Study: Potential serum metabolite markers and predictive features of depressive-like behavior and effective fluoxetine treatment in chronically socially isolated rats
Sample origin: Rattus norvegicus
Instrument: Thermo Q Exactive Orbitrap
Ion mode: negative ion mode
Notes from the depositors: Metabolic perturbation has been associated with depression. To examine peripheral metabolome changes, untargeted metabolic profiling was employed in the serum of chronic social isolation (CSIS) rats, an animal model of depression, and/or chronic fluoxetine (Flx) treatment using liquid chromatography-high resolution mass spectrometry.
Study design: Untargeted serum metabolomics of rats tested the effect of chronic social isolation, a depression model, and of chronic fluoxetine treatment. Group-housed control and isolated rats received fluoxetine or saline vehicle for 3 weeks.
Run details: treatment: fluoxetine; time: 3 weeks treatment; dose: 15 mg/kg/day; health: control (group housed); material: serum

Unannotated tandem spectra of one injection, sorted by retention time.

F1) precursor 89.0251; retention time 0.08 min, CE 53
89.0251 100
87.0095 2
78.5220 1
71.0139 2

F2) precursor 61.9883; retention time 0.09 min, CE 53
61.9883 100

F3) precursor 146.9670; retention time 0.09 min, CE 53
142.6340 2
121.8081 2
104.9871 2
78.1435 2
70.2472 2
66.2152 2
61.9882 100
56.4859 2
54.4276 1
50.4191 1

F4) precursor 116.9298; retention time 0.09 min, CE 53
116.9300 74
99.9268 100
83.5707 5
75.9349 4

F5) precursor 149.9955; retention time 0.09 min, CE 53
149.9957 100
106.0061 84
65.9851 25
52.8949 29

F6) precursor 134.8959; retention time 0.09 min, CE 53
134.8960 100
99.9268 50
57.0612 5

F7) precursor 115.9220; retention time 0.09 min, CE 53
107.4600 92
106.8784 86
99.9272 100
88.9440 78
74.3924 81
60.3904 71
56.2638 84
54.0981 69
50.4686 62

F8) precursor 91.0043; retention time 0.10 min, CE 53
68.7115 100
62.4104 90
60.3781 87
56.0592 86

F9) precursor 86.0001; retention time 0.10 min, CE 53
86.0001 100
83.7319 26
60.3133 28
54.5944 27

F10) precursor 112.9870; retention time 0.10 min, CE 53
81.9142 13
69.3148 10
68.9957 100
65.6681 9
59.8467 10

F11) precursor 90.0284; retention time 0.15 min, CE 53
90.0287 100
69.8341 18
59.4327 17
51.5041 17

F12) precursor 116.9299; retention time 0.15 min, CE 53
84.1991 95
74.1618 100
73.0725 92
67.5320 95
65.3080 90
61.8262 93
60.0470 89
54.3124 76

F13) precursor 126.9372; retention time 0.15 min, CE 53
123.5520 93
113.8616 82
82.9466 100

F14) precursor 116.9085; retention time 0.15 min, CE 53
115.2688 5
99.9267 100
97.8254 4
74.8041 4
73.0295 6
71.1292 5

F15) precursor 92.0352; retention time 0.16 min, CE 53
92.0350 100
68.9672 41

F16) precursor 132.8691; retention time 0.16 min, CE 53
132.8693 100
80.8446 27
71.9730 29
70.8987 27
64.2421 28
56.2083 26

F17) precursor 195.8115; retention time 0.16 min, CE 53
195.8120 29
160.8438 100
150.0471 23
144.9390 25
102.0025 21
91.9759 25
77.1127 22

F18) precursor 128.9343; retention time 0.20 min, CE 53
83.4881 98
75.5602 100
70.9357 82
70.4721 76

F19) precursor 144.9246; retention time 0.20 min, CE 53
142.6456 96
142.3736 100
130.8774 90
114.4258 92
113.3153 100
109.8126 96
68.3819 76
59.7163 91
59.6987 79
54.8735 75

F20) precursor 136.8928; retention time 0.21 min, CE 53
136.8932 100
99.9271 27
93.0356 34

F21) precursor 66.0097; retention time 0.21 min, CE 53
66.0097 100
64.0108 6
62.3538 5
55.8753 5
52.7603 5

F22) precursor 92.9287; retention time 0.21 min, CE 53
78.7273 100
78.5665 96
53.7226 85
50.9111 99

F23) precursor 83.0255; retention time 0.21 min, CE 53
83.0255 100
71.0848 34
50.9594 35

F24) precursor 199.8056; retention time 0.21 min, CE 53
186.9525 71
162.8402 100
135.0929 87
128.1294 69

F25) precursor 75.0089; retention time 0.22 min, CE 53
75.0090 100
72.5007 45

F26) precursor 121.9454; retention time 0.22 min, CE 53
73.2478 13
66.6474 11
64.6272 10
61.9883 100
53.8765 11

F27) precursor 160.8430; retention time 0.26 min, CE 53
131.6062 91
130.6052 87
89.6225 85
85.3279 100
51.3306 84

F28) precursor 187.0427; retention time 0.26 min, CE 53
187.0430 93
144.1186 47
136.2775 47
115.0223 100
87.1669 44
73.8722 46
57.5392 43

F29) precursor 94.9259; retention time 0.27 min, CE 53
83.8462 97
60.0435 92
58.5433 100
53.1317 96
51.7341 87

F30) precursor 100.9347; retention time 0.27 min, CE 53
91.9747 100
90.2414 69
88.5011 69
80.2227 66
77.5846 75
50.4778 62
